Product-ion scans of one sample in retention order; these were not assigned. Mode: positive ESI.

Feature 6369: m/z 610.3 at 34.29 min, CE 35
strong (>30%): 448.2 397.2
medium (5-30%): 578.3 577.2 449.2 436.1 398.2 368.1 365.2 236.2 195.0
weak (<5%): 434.2 380.2 366.2

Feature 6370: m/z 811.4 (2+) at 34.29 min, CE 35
strong (>30%): 736.6 680.0
medium (5-30%): 1222.5 1221.5 1165.5 1164.5 1066.5 1065.4 793.6 788.1 737.4 727.7 722.7 681.0 666.0
weak (<5%): 1166.5 995.4 994.4 789.0 728.4 723.5 308.3

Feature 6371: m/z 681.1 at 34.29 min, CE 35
strong (>30%): 329.1
medium (5-30%): 314.2
weak (<5%): 260.1

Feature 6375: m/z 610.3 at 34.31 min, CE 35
strong (>30%): 448.1 397.2
medium (5-30%): 578.2 577.3 449.1 436.2 398.3 368.2 365.2 236.1 195.1
weak (<5%): 366.2 224.2

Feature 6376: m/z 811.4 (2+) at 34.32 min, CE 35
strong (>30%): 736.6 680.1
medium (5-30%): 1222.5 1221.4 1165.5 1164.5 1066.4 1065.4 794.0 793.1 788.0 737.5 723.5 722.7 681.0 666.5 665.8
weak (<5%): 1166.5 995.4 994.4 788.9 728.7 727.6 671.2

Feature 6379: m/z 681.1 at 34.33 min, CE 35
strong (>30%): 329.1
medium (5-30%): 314.1

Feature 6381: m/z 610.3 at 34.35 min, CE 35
strong (>30%): 448.2 397.2
medium (5-30%): 578.3 577.2 449.2 436.1 398.3 368.2 366.2 365.2 236.1 195.1
weak (<5%): 434.2 369.3 174.1

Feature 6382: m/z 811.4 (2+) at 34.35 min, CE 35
strong (>30%): 736.6 680.0
medium (5-30%): 1222.5 1221.5 1166.4 1165.5 1164.5 1065.4 794.0 793.1 788.6 787.9 737.4 727.9 722.6 680.8 667.1 666.1
weak (<5%): 1066.5 994.4 723.5 681.4

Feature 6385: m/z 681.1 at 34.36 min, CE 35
strong (>30%): 329.0
medium (5-30%): 314.2
weak (<5%): 353.0 260.1

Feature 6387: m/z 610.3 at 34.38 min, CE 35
strong (>30%): 448.2 397.2
medium (5-30%): 578.3 577.2 449.2 436.1 398.2 368.1 365.3 236.2 195.1
weak (<5%): 437.3 366.3 336.2 174.1

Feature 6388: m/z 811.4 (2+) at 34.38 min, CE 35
strong (>30%): 736.5 680.0
medium (5-30%): 1222.5 1221.5 1166.5 1165.5 1164.5 1066.4 1065.4 793.9 793.1 788.5 787.8 737.3 728.1 722.6 680.8 666.0
weak (<5%): 995.4 994.3 727.4 723.5 671.6 667.0 308.2

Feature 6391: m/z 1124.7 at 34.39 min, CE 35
strong (>30%): 1066.5
medium (5-30%): 1106.6 1106.0 1067.5 1065.6 1038.5 995.6
weak (<5%): 864.4

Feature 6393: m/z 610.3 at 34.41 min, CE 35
strong (>30%): 448.2 397.2
medium (5-30%): 578.3 577.2 449.3 436.1 398.2 368.1 366.2 365.2 236.2 195.1
weak (<5%): 174.2

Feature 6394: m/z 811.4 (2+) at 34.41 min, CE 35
strong (>30%): 737.0 736.3 680.0 666.1
medium (5-30%): 1222.5 1221.4 1166.5 1165.5 1164.4 1066.4 1065.4 794.0 793.1 788.6 787.8 727.6 723.5 722.7 681.0 666.9
weak (<5%): 1067.4 995.3 994.4 738.0 728.5 671.6 657.5 308.2

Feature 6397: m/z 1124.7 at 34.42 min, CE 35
strong (>30%): 1066.5 1065.5
medium (5-30%): 1106.6 1105.7 1067.6 1038.5 995.5
weak (<5%): 1096.5 994.7 864.4

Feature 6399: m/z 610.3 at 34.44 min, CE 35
strong (>30%): 448.2 397.2
medium (5-30%): 578.3 577.2 449.3 436.1 398.2 368.3 365.2 236.2 195.1
weak (<5%): 592.2 434.2 366.3 224.1 174.1

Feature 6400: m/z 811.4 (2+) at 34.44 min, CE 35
strong (>30%): 737.0 736.3 680.1 666.3
medium (5-30%): 1223.5 1222.5 1221.5 1166.5 1165.4 1164.4 1066.4 1065.3 794.0 793.3 788.9 788.1 737.9 727.6 723.5 722.7 681.0
weak (<5%): 995.5 994.4 780.5 308.2

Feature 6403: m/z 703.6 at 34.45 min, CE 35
strong (>30%): 685.5 578.5
medium (5-30%): 684.8 638.2 626.3 531.5 466.5
weak (<5%): 667.5 629.3

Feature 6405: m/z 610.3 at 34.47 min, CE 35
strong (>30%): 448.2 397.2
medium (5-30%): 578.2 577.2 449.3 436.2 398.2 368.2 365.2 236.2 195.1
weak (<5%): 434.2 366.2

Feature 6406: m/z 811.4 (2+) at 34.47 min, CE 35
strong (>30%): 736.6 680.4 679.8
medium (5-30%): 1222.5 1221.6 1165.5 1164.5 1066.5 1065.4 793.9 793.1 788.7 788.0 737.5 727.7 723.0 722.3 666.5 665.8
weak (<5%): 1166.5 994.5 728.4 308.2

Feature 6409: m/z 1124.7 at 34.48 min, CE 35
strong (>30%): 1066.5 1065.5
medium (5-30%): 1106.6 1105.5 1038.6 995.5 994.5
weak (<5%): 1096.6 1067.6 1037.6

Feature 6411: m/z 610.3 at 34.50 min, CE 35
strong (>30%): 448.2 397.2
medium (5-30%): 578.2 577.2 449.2 436.2 398.2 368.2 366.2 365.2 236.2 195.1
weak (<5%): 434.2 224.3

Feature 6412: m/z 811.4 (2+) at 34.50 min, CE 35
strong (>30%): 736.6 680.1
medium (5-30%): 1222.4 1221.4 1165.5 1164.4 1066.5 1065.4 793.4 789.0 788.2 737.4 727.6 723.0 722.4 680.9 667.0 666.1
weak (<5%): 1166.6 794.2 671.5

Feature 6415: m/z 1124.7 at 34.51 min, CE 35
strong (>30%): 1066.5 1065.5
medium (5-30%): 1106.6 1105.8 1067.6 1038.6 995.5
weak (<5%): 1096.6 994.6 864.4

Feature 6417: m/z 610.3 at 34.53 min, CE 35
strong (>30%): 448.2 397.2
medium (5-30%): 578.3 577.2 449.2 436.1 398.2 368.1 366.3 365.2 236.2 195.2
weak (<5%): 592.3 437.2 434.2 174.2

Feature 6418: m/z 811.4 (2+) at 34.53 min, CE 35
strong (>30%): 736.6 680.0
medium (5-30%): 1222.5 1221.5 1166.6 1165.4 1164.4 1066.5 1065.3 793.2 788.1 737.5 727.7 723.5 722.7 680.9 667.0 666.4 665.7
weak (<5%): 1223.5 994.5 793.9 788.8 308.2

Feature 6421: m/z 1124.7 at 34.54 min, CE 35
strong (>30%): 1066.6 1065.7
medium (5-30%): 1106.6 1105.8 1067.5 1038.6 995.5
weak (<5%): 1096.6 994.5 864.4

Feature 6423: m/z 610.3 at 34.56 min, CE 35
strong (>30%): 448.2 397.2
medium (5-30%): 578.2 577.2 449.1 436.2 398.3 368.1 365.2 236.1 195.1
weak (<5%): 592.2 366.3 224.1 174.1

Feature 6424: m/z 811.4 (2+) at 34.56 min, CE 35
strong (>30%): 736.6 680.0
medium (5-30%): 1222.4 1221.4 1165.5 1164.5 1065.4 794.1 793.1 788.1 737.4 727.7 722.7 680.9 666.9 666.0
weak (<5%): 1166.5 1066.3 994.3 788.9 728.6 308.1

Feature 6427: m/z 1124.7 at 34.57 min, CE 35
strong (>30%): 1066.5
medium (5-30%): 1106.6 1105.7 1067.6 1065.6 1038.6 995.5
weak (<5%): 1096.7 864.5

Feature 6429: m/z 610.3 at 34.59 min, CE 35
strong (>30%): 448.2 397.2
medium (5-30%): 578.2 577.2 449.3 436.2 398.2 368.1 365.2 236.2 195.1
weak (<5%): 366.3

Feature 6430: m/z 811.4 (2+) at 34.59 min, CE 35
strong (>30%): 1164.5 737.0 736.3 680.0 666.1
medium (5-30%): 1222.5 1221.5 1166.6 1165.5 1066.4 1065.4 994.4 793.9 793.0 788.5 787.7 727.8 722.7 680.9 666.9
weak (<5%): 1223.5 995.4 780.4 738.0 723.4 671.2 538.4 308.2

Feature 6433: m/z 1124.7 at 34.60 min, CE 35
strong (>30%): 1066.6 1065.7
medium (5-30%): 1106.6 1105.6 1067.7 1038.6 995.6
weak (<5%): 1107.7 1096.6 994.5 864.5

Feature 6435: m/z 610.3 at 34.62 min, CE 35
strong (>30%): 448.1 397.2
medium (5-30%): 578.3 577.2 449.2 436.1 398.3 368.2 366.2 365.2 236.1 195.1
weak (<5%): 592.2 348.3 224.2

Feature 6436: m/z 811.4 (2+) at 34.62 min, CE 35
strong (>30%): 736.6 680.4 679.8
medium (5-30%): 1222.4 1221.5 1165.5 1164.5 1066.4 1065.4 994.4 793.3 788.0 737.4 728.1 722.7 666.0
weak (<5%): 1223.5 1166.5 995.4 788.9 723.4 666.9

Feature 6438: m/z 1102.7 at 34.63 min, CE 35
strong (>30%): 1084.6 666.3 665.3
medium (5-30%): 1083.5 1044.4 1043.2 971.4 893.3 892.4 648.2 647.2 608.4 607.2 504.2 486.3 485.2 339.2
weak (<5%): 891.3 875.6 874.6 860.4 746.3 632.2 599.4 598.1 487.2 391.3 357.3

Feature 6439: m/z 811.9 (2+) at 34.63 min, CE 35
strong (>30%): 736.9 680.2
medium (5-30%): 1222.5 1166.5 1165.5 1164.7 1066.4 793.7 788.5 737.9 728.1 723.5 722.8 680.9 667.0 666.2
weak (<5%): 1223.4 1221.6 1065.4 995.3

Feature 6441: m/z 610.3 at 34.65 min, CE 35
strong (>30%): 448.2 397.2
medium (5-30%): 578.3 577.2 449.2 436.3 398.2 368.2 366.3 365.2 236.1 195.1
weak (<5%): 592.3 591.3 434.2 369.3 224.3

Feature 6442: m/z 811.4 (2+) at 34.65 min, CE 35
strong (>30%): 736.5 680.7 679.8
medium (5-30%): 1222.5 1221.5 1165.5 1164.4 1066.4 1065.4 793.5 788.1 737.4 727.6 722.6 666.1
weak (<5%): 1223.5 1166.5 994.3 792.7 728.4 308.2

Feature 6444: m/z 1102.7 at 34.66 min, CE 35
strong (>30%): 1084.5 666.3 665.3 485.3
medium (5-30%): 1083.4 1044.4 1043.5 989.4 893.4 892.3 891.3 648.3 647.3 608.3 607.1 504.2 487.2 486.2 391.2 339.1
weak (<5%): 971.3 970.5 876.4 633.4 632.2 598.3 536.1 514.3

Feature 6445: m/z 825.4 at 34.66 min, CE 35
strong (>30%): 809.6 806.9 803.1 751.0 749.0 730.6 703.4 695.2 694.0 685.8 639.3 632.6 625.4 583.6 493.1 481.3 479.1 449.4 396.1 358.2
medium (5-30%): 790.2 780.6 747.0 653.1 605.1 347.1 282.9 267.3

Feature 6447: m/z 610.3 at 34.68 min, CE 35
strong (>30%): 448.2 397.2
medium (5-30%): 578.2 577.2 449.2 436.1 398.2 368.2 365.2 236.2 195.1
weak (<5%): 366.3 224.2 174.2

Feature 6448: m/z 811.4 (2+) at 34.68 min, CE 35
strong (>30%): 736.9 736.3 680.0 666.1
medium (5-30%): 1223.4 1222.4 1221.4 1166.4 1165.5 1164.5 1066.4 1065.4 995.4 994.3 793.5 788.9 788.1 727.6 723.5 722.7 680.9 667.0 308.2
weak (<5%): 792.8 728.3

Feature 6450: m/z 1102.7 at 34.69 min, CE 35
strong (>30%): 1084.4 666.3 665.2
medium (5-30%): 1044.6 1043.8 971.3 893.3 892.4 648.2 647.2 608.2 607.3 504.1 487.2 486.3 485.3 339.1
weak (<5%): 875.4 746.3 745.3 632.4 515.3 514.2 505.0 391.2 340.2

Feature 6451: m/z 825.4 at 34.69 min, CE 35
strong (>30%): 810.2 807.6 730.6 708.1
medium (5-30%): 808.5 802.9 784.5 779.4 778.7 751.1 695.7 687.2 680.1 638.9 618.3 520.5 487.2 453.5 441.5 435.3 395.1 379.3 355.0 306.8 243.2

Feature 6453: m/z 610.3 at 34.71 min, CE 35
strong (>30%): 448.2 397.2
medium (5-30%): 578.2 577.2 449.2 436.2 398.3 368.1 365.3 236.2 195.1
weak (<5%): 366.3 174.1

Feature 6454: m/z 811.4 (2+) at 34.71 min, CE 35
strong (>30%): 737.4 736.6 680.0
medium (5-30%): 1222.5 1221.5 1166.4 1165.4 1164.4 1066.5 1065.4 793.4 788.9 788.1 727.6 722.7 680.9 666.9 666.1
weak (<5%): 1223.4 994.5 723.7

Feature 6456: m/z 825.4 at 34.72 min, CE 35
strong (>30%): 783.3 756.5 751.7 740.1 731.3 713.3 695.5 685.0 652.4 639.5
medium (5-30%): 810.5 807.7 806.3 793.8 789.2 762.4 726.9 690.4 600.9 599.1 561.6 535.4 493.5 425.4 394.7 367.2 336.5 269.3

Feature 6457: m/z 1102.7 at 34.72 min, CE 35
strong (>30%): 1084.5 666.3 665.2 647.3
medium (5-30%): 1083.5 1044.5 1043.5 989.2 971.3 893.4 892.4 648.3 608.3 607.1 514.3 504.3 487.4 486.3 485.3 391.3 339.2
weak (<5%): 970.3 891.5 633.2 632.3 598.3 536.3 340.1

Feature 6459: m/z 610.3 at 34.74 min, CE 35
strong (>30%): 448.2 397.2
medium (5-30%): 578.3 577.2 449.2 436.1 398.2 368.1 366.2 365.2 236.2 195.1
weak (<5%): 592.2 434.2 224.3 174.2

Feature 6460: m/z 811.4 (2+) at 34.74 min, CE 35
strong (>30%): 736.5 680.0
medium (5-30%): 1222.5 1221.5 1165.5 1164.4 1066.4 1065.3 994.4 794.0 793.1 788.0 737.4 727.7 722.6 680.9 666.0
weak (<5%): 1166.5 788.9 723.5 667.0 308.2

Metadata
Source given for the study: Spinacia oleracea
MS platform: LTQ-FT (Thermo Fisher Scientific)
Sample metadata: treatment: normal film; cultivar: Wasesaradaakari; organism: Spinacia oleracea
Repository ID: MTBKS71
